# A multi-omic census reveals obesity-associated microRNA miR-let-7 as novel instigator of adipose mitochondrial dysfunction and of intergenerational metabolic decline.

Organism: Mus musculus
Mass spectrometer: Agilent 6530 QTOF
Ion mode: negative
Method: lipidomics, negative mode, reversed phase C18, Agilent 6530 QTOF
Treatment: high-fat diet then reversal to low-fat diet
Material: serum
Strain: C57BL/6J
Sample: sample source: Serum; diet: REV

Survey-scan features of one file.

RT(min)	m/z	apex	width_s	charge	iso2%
13.78	226.983	1.4e3	15	-	-
13.79	422.130	1.5e3	7	-	-
13.79	359.188	1.4e3	36	-	-
13.79	1176.983	1.3e3	43	-	-
13.79	958.987	1.3e3	5	-	-
13.79	870.985	1.1e3	4	-	-
13.79	195.086	1.3e3	10	-	-
13.79	815.001	1.3e3	3	-	-
13.80	101.000	2.2e3	3	-	-
13.80	568.997	1.3e3	18	-	-
13.80	367.032	1.1e3	18	-	-
13.80	421.156	1.1e3	22	-	-
13.81	464.137	1.8e3	35	-	-
13.82	547.019	1.3e3	29	-	-
13.82	382.138	1.2e3	6	-	-
13.83	695.014	1.9e3	26	-	-
13.83	139.007	1.2e3	6	-	-
13.83	1014.999	1.1e3	7	-	-
13.84	311.168	1.7e3	57	-	-
13.84	777.018	1.5e3	27	-	-
13.84	423.122	1.4e3	14	-	-
13.84	203.104	1.3e3	10	-	-
13.84	933.004	1.3e3	18	-	-
13.84	146.974	1.2e3	11	-	-
13.84	1201.035	1.2e3	4	-	-
13.85	445.996	1.1e3	4	-	-
13.86	528.986	2.8e3	7	-	-
13.86	529.032	2.4e3	6	-	-
13.86	401.134	1.2e3	3	-	-
13.87	422.995	1.2e3	8	-	-
13.87	161.047	1.2e3	8	-	-
13.88	282.979	2.2e3	3	-	-
13.88	605.001	2.2e3	94	-	-
13.88	169.063	1.3e3	7	-	-
13.88	415.307	1.3e3	61	-	-
13.88	202.037	1.2e3	7	-	-
13.88	520.967	1.8e3	6	-	-
13.88	219.010	1.1e3	6	-	-
13.89	363.140	1.2e3	7	-	-
13.90	447.018	3.6e3	9	-	-
13.90	531.016	1.4e3	17	-	-
13.91	101.020	1.8e3	3	-	-
13.92	792.858	1.8e3	35	-	-
13.93	283.036	3.0e3	31	-	-
13.93	352.215	1.8e3	71	-	-
13.93	520.910	1.8e3	6	-	-
13.93	327.115	1.2e3	4	-	-
13.93	827.035	1.2e3	2	-	-
13.93	285.033	1.1e3	13	-	-
13.93	449.022	1.5e3	15	-	-
13.94	221.004	1.3e3	12	-	-
13.94	239.001	1.3e3	12	-	-
13.95	253.034	2.0e3	22	-	-
13.96	301.008	2.2e3	64	-	-
13.97	447.033	3.5e3	20	1	-
13.97	233.032	1.6e3	31	-	-
13.97	139.009	1.6e3	16	-	-
13.97	169.066	1.3e3	8	-	-
13.97	404.997	1.2e3	21	-	-
13.97	400.147	1.1e3	14	-	-
13.98	382.135	1.4e3	32	-	-
13.98	270.091	1.4e3	17	-	-
13.98	363.138	1.3e3	5	-	-
13.98	1201.015	1.3e3	4	-	-
14.00	529.006	2.9e3	13	-	-
14.00	851.002	1.2e3	84	-	-
14.01	538.028	1.4e3	24	-	-
14.01	483.134	1.1e3	42	-	-
14.03	174.004	1.1e3	20	-	-
14.03	777.025	1.5e3	11	-	-
14.03	356.965	1.2e3	4	-	-
14.04	611.003	3.0e3	51	-	-
14.04	179.061	1.4e3	7	-	-
14.05	322.991	1.2e3	19	-	-
14.06	446.981	2.9e3	3	-	-
14.06	769.004	1.7e3	60	-	-
14.06	520.910	1.6e3	7	-	-
14.06	198.045	1.1e3	16	-	-
14.07	146.969	1.4e3	4	-	-
14.07	732.014	1.1e3	6	-	-
14.08	464.141	1.4e3	7	-	-
14.08	422.137	1.2e3	7	-	-
14.08	581.040	2.4e3	161	-	-
14.08	155.030	1.9e3	8	-	-
14.08	373.204	1.3e3	18	-	-
14.08	169.062	1.3e3	7	-	-
14.09	239.005	1.1e3	3	-	-
14.10	353.213	1.2e3	31	-	-
14.11	203.034	1.7e3	15	-	-
14.11	303.003	1.4e3	41	-	-
14.11	547.020	1.2e3	15	-	-
14.12	793.022	1.3e3	14	-	-
14.12	99.009	1.1e3	12	-	-
14.12	520.970	2.0e3	6	-	-
14.12	370.010	1.5e3	25	-	-
14.12	456.998	1.4e3	12	-	-
14.13	857.006	1.5e3	24	-	-
14.13	309.179	1.4e3	5	-	-
14.13	449.020	1.3e3	4	-	-
14.13	850.997	1.2e3	5	-	-
14.14	834.012	1.1e3	9	-	-
14.15	212.102	1.5e3	19	-	-
14.16	446.982	3.3e3	5	-	-
14.16	200.973	1.2e3	4	-	-
14.16	367.029	1.1e3	4	-	-
14.17	308.002	2.5e3	41	-	-
14.17	859.016	1.4e3	56	-	-
14.17	520.961	2.1e3	3	-	-
14.17	531.021	1.3e3	8	-	-
14.17	198.045	1.2e3	3	-	-
14.18	446.210	1.3e3	5	-	-
14.20	448.024	1.2e3	11	-	-
14.20	363.254	1.1e3	11	-	-
14.21	1080.989	1.3e3	46	-	-
14.22	718.018	2.1e3	74	-	-
14.22	777.017	1.4e3	10	-	-
14.22	309.175	1.3e3	5	-	-
14.22	225.027	2.4e3	51	-	-
14.22	384.937	1.1e3	30	-	-
14.22	327.114	1.1e3	15	-	-
14.23	221.002	1.2e3	18	-	-
14.24	692.001	1.5e3	69	-	-
14.24	319.235	1.3e3	4	-	-
14.24	203.103	1.3e3	28	-	-
14.24	1085.029	1.2e3	44	-	-
14.24	385.002	1.1e3	28	-	-
14.25	308.006	2.2e3	4	-	-
14.25	370.008	1.5e3	4	-	-
14.25	456.996	1.4e3	3	-	-
14.25	102.936	1.3e3	26	-	-
14.25	445.992	1.3e3	15	-	-
14.26	169.065	1.5e3	5	-	-
14.27	449.028	1.7e3	4	-	-
14.27	309.172	1.3e3	8	-	-
14.27	200.974	1.1e3	6	-	-
14.27	155.032	1.7e3	7	-	-
14.28	633.235	2.7e3	4	-	-
14.28	613.015	2.0e3	20	-	-
14.28	341.111	1.9e3	21	-	-
14.28	620.029	1.3e3	81	-	-
14.28	288.996	1.3e3	7	-	-
14.30	301.006	1.2e3	4	-	-
14.31	422.134	1.6e3	10	-	-
14.31	627.216	1.1e3	10	-	-
14.32	226.000	2.0e3	8	-	-
14.32	527.450	1.5e3	4	-	-
14.32	531.018	1.3e3	8	-	-
14.32	732.021	1.2e3	3	-	-
14.32	373.202	1.3e3	12	-	-
14.33	777.016	1.4e3	4	-	-
14.33	538.023	1.3e3	7	-	-
14.33	423.114	1.3e3	2	-	-
14.33	102.936	1.2e3	8	-	-
14.33	875.023	1.1e3	8	-	-
14.34	212.103	1.2e3	4	-	-
14.35	226.983	1.5e3	21	-	-
14.35	359.187	1.1e3	5	-	-
14.36	261.138	1.1e3	13	-	-
14.37	289.028	1.4e3	4	-	-
14.38	363.135	1.1e3	10	-	-
14.39	1080.986	1.2e3	6	-	-
14.40	422.996	1.3e3	6	-	-
14.40	374.997	1.2e3	6	-	-
14.41	195.090	1.1e3	6	-	-
14.41	1039.013	1.1e3	6	-	-
14.41	113.074	3.2e3	4	-	-
14.41	445.987	1.2e3	5	-	-
14.43	265.147	2.0e3	3	-	-
14.43	449.024	1.4e3	7	-	-
14.43	382.138	1.2e3	5	-	-
14.43	370.015	1.2e3	3	-	-
14.45	337.232	1.1e3	2	-	-
14.46	520.909	1.5e3	4	-	-
14.46	225.996	2.1e3	13	-	-
